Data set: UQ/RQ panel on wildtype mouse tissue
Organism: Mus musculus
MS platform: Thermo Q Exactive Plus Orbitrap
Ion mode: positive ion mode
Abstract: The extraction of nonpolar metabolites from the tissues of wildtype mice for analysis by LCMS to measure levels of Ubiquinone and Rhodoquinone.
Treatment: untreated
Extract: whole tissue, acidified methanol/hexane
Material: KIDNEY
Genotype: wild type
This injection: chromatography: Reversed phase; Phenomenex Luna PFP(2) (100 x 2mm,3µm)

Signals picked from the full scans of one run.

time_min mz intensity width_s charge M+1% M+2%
0.48 788.633 1.8e5 3 1 39 -
0.48 758.570 1.3e6 5 1 47 -
0.48 834.604 6.0e5 3 1 52 -
0.48 810.604 5.7e5 4 1 41 -
0.48 814.531 2.9e5 7 - - -
0.48 818.602 2.6e5 3 1 49 56
0.48 832.584 2.5e5 3 1 52 -
0.48 828.550 1.7e5 3 1 56 -
0.48 804.565 1.5e5 3 1 52 -
0.48 780.567 1.5e5 4 1 49 -
0.48 738.549 1.3e5 5 1 44 -
0.48 785.587 1.3e5 3 - - -
0.48 718.538 1.2e5 5 1 42 -
0.48 815.691 1.1e5 8 - - -
0.48 830.565 9.7e4 3 1 50 -
0.48 747.581 7.5e4 4 - - -
0.48 733.557 7.2e4 4 - - -
0.48 736.575 7.1e4 6 1 18 -
0.48 792.561 5.2e6 4 1 50 15
0.48 768.554 1.3e6 6 1 45 14
0.48 816.577 2.4e5 4 1 52 -
0.48 815.551 1.2e5 6 - - -
0.48 928.776 8.4e4 3 1 66 18
0.49 608.386 9.0e4 2 1 28 -
0.49 696.436 7.1e4 1 1 32 -
0.49 652.411 8.1e4 2 1 40 -
0.64 774.541 1.5e5 17 - - -
0.64 724.528 3.0e5 27 1 49 -
0.64 775.545 7.6e4 27 - - -
0.65 752.556 1.1e5 17 - - -
0.65 764.526 7.0e4 36 - - -
0.65 750.543 3.4e5 33 - - -
0.65 742.539 1.3e5 29 1 46 -
0.65 748.525 9.9e4 33 - - -
0.66 651.534 2.0e5 62 - - -
0.66 762.544 9.6e4 27 - - -
0.66 766.544 2.8e5 42 - - -
0.66 788.639 7.8e4 77 - - -
0.67 726.542 1.3e5 41 - - -
0.67 652.537 9.7e4 53 - - -
0.67 767.548 1.4e5 37 - - -
0.67 740.525 1.0e5 53 - - -
0.67 754.544 7.5e4 31 - - -
0.67 888.569 1.3e5 108 - - -
0.68 751.547 1.6e5 17 - - -
0.72 928.587 8.9e4 29 - - -
0.73 904.591 4.4e5 40 1 54 -
0.73 783.573 3.1e5 72 - - -
0.74 906.611 1.1e5 65 - - -
0.76 830.544 9.0e4 4 - - -
0.76 828.551 7.3e4 71 1 51 -
0.77 815.552 8.0e4 23 - - -
0.84 738.544 8.0e4 57 - - -
0.89 751.523 3.0e5 1 1 58 19
0.89 773.492 1.8e5 2 - - -
0.89 796.573 1.0e5 2 1 45 -
0.90 774.540 1.1e5 26 - - -
0.97 620.438 7.5e4 2 1 37 -
0.99 811.601 1.1e5 36 - - -
1.13 815.556 7.2e4 7 - - -
1.16 718.538 2.5e5 72 - - -
1.24 627.535 7.9e5 138 - - -
1.26 719.542 1.1e5 71 - - -
1.31 628.539 3.7e5 135 - - -
1.38 815.560 7.2e4 1 - - -
1.42 790.536 4.3e5 91 - - -
1.43 811.601 1.1e5 18 - - -
1.51 629.547 1.7e5 205 - - -
1.51 768.554 7.3e6 85 1 47 -
1.51 771.564 2.0e5 81 - - -
1.53 770.560 9.7e5 83 - - -
1.54 791.541 2.2e5 88 - - -
1.54 811.601 1.0e5 8 - - -
1.57 768.665 9.9e4 1 - - -
1.64 616.176 8.8e4 9 - - -
1.68 811.602 9.5e4 2 - - -
1.72 876.612 9.6e4 4 1 56 -
1.75 811.605 9.5e4 4 - - -
1.78 768.663 9.4e4 29 - - -
1.81 852.506 7.4e4 22 - - -
1.91 860.615 1.8e5 4 1 49 18
1.96 811.604 1.0e5 12 - - -
2.15 776.559 9.5e5 100 1 50 -
2.15 878.623 9.9e4 4 1 54 -
2.28 811.605 1.0e5 37 - - -
2.38 745.558 2.7e5 109 - - -
2.41 744.555 5.7e5 111 - - -
2.41 862.627 1.7e5 5 1 57 20
2.74 811.620 8.4e4 2 - - -
2.80 811.619 7.9e4 2 - - -
2.96 811.620 9.1e4 8 - - -
3.12 811.620 8.1e4 4 - - -
3.29 811.649 7.7e4 8 - - -
3.31 811.622 8.0e4 23 - - -
3.91 603.533 9.7e4 210 - - -
3.95 840.561 7.5e4 10 - - -
3.96 701.561 1.8e5 43 - - -
3.97 702.548 2.8e5 20 1 52 -
3.97 756.557 1.4e5 14 1 41 -
3.97 856.585 9.0e4 10 - - -
